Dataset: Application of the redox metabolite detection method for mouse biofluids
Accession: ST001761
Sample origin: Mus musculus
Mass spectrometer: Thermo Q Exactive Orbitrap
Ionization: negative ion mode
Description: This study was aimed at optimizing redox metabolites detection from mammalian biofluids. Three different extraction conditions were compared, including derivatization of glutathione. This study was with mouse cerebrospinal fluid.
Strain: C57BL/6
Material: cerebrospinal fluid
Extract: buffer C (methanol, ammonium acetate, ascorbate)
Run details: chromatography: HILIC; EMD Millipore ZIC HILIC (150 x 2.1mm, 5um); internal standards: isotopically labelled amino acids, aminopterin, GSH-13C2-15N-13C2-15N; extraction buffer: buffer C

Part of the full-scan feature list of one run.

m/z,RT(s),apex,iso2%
175.025,624,3.0e7,1
367.052,624,2.5e6,4
375.038,624,9.4e5,-
385.063,624,8.9e5,-
105.019,624,7.2e5,-
135.971,624,4.6e5,-
393.049,624,3.5e5,-
374.042,624,2.2e5,-
133.014,633,2.7e5,-
100.040,633,2.0e5,-
133.014,637,3.7e5,-
127.004,637,2.6e5,-
90.971,637,2.0e5,-
365.037,638,1.9e5,-
173.009,639,5.4e5,-
121.030,639,3.5e5,-
96.970,644,4.0e5,-
407.028,645,2.7e5,-
94.981,646,2.6e6,-
101.024,646,6.1e5,-
391.033,646,4.9e5,-
135.971,646,3.4e5,-
76.970,646,2.5e5,-
91.022,648,1.1e6,-
89.024,648,6.3e5,-
117.019,648,3.6e5,-
101.061,648,2.1e5,-
480.983,648,1.9e5,-
127.004,650,5.1e5,-
135.024,650,3.7e5,-
135.034,650,3.0e5,-
88.988,650,2.9e5,-
207.015,652,1.2e7,2
459.001,652,8.2e5,-
452.982,652,2.9e5,-
72.993,652,1.7e5,-
437.019,654,2.2e6,5
415.037,654,2.5e5,-
135.030,655,5.7e7,1
423.023,655,1.5e7,3
422.027,655,3.8e6,-
179.056,655,6.8e5,-
75.009,655,3.7e5,-
456.993,655,3.6e5,-
310.988,657,1.9e5,-
228.997,660,7.7e5,-
93.035,661,1.8e5,-
157.012,663,4.6e5,-
76.970,666,2.3e5,-
87.045,666,1.9e5,-
115.076,668,4.4e5,-
391.033,669,2.5e5,-
175.025,670,4.8e7,1
127.004,670,2.0e6,-
115.004,670,1.9e6,-
145.014,670,1.1e6,-
128.035,670,7.4e5,-
89.024,670,7.1e5,-
111.009,670,5.8e5,-
113.024,670,3.8e5,-
110.025,670,3.1e5,-
203.020,670,2.2e5,-
71.014,670,2.0e5,-
135.025,670,1.8e5,-
118.999,674,3.0e5,-
111.009,685,3.7e5,-
88.988,690,4.1e5,-
91.022,694,1.1e6,-
143.108,696,6.5e5,-
165.041,698,1.5e6,-
209.030,698,6.4e5,-
210.972,698,2.0e5,-
313.004,700,1.9e5,-
88.988,701,2.6e6,1
110.970,701,3.0e5,-
200.965,701,2.9e5,-
288.950,703,3.1e5,-
138.971,703,2.1e5,-
96.960,705,4.7e5,-
127.004,709,2.2e5,-
617.155,709,1.8e5,9
96.960,712,1.1e6,-
138.971,712,6.9e5,-
89.024,712,4.5e5,-
129.019,714,5.5e5,-
118.942,714,4.3e5,-
216.910,714,2.3e5,-
91.022,716,1.1e6,-
90.971,716,2.0e5,-
191.020,718,1.1e6,-
129.019,725,4.4e5,-
117.019,725,2.2e5,-
89.024,727,4.0e5,-
135.030,729,7.7e5,-
147.030,729,4.7e5,-
127.004,729,4.1e5,-
115.004,731,3.4e5,-
129.092,733,1.7e5,-
91.022,738,1.0e6,-
143.108,738,6.5e5,-
129.019,740,6.7e5,-
127.004,740,2.6e5,-
173.009,742,3.7e5,-
91.022,744,1.1e6,-
101.024,749,2.0e5,-
116.983,751,2.2e5,-
91.022,755,1.0e6,-
117.019,758,2.3e5,-
89.024,760,4.0e5,-
121.030,760,3.4e5,-
116.983,762,3.2e5,-
175.025,764,1.3e7,-
115.004,764,4.4e5,-
143.108,769,6.5e5,-
94.981,771,2.0e6,-
121.030,771,3.2e5,-
90.971,771,2.2e5,-
91.022,775,1.1e6,-
143.108,775,6.5e5,-
111.009,775,2.6e5,-
110.025,775,2.5e5,-
100.986,775,2.2e5,-
101.024,775,1.9e5,-
189.004,777,3.0e5,-
76.970,779,2.0e5,-
135.030,784,3.4e5,-
89.024,786,3.9e5,-
115.076,801,4.1e5,-
91.022,808,1.0e6,-
94.981,810,2.0e6,-
135.030,815,3.4e5,-
143.108,817,6.6e5,-
127.004,817,1.8e5,-
129.019,821,3.1e5,-
115.076,830,4.1e5,-
129.019,832,2.8e5,-
135.030,836,3.3e5,-
172.958,836,2.9e5,-
91.022,841,1.0e6,-
111.009,841,2.2e5,-
145.098,847,2.6e5,-
117.019,847,2.3e5,-
89.024,853,3.8e5,-
90.971,854,2.7e5,-
100.986,854,2.1e5,-
94.981,857,2.1e6,-
91.022,859,1.1e6,-
89.024,862,3.7e5,-
143.108,863,6.5e5,-
135.030,863,3.2e5,-
89.024,866,3.8e5,-
111.009,866,1.9e5,-
90.971,869,2.3e5,-
91.022,874,1.1e6,-
93.035,875,1.8e5,-
111.009,877,1.9e5,-
143.108,883,6.5e5,-
91.022,885,1.1e6,-
89.024,885,3.8e5,-
183.113,888,2.9e5,-
173.104,888,2.3e5,-
91.022,894,1.1e6,-
90.971,898,2.3e5,-
94.993,898,1.8e5,-
89.024,900,3.9e5,-
129.019,900,2.3e5,-
91.022,901,1.1e6,-
117.019,903,1.9e5,-
89.024,907,3.5e5,-
143.108,912,6.4e5,-
100.986,912,2.0e5,-
91.022,913,1.1e6,-
129.019,913,2.4e5,-
117.019,913,2.1e5,-
89.024,915,4.0e5,-
110.025,915,2.5e5,-
101.061,915,1.9e5,-
156.943,916,2.7e5,-
115.076,918,4.2e5,-
94.993,918,2.0e5,-
175.025,922,9.2e6,1
135.030,922,4.9e5,-
89.024,922,3.6e5,-
143.108,924,6.2e5,-
90.971,928,2.3e5,-
175.025,934,9.9e6,1
115.004,934,3.5e5,-
325.185,934,2.0e5,-
94.993,934,1.9e5,-
135.030,936,5.4e5,-
89.024,936,4.4e5,-
143.108,937,6.6e5,-
121.030,937,3.2e5,-
129.092,937,1.7e5,-
89.024,940,3.7e5,-
91.022,943,1.1e6,-
115.076,946,4.0e5,-
89.024,946,3.8e5,-
222.915,946,2.1e5,-
111.009,946,1.9e5,-
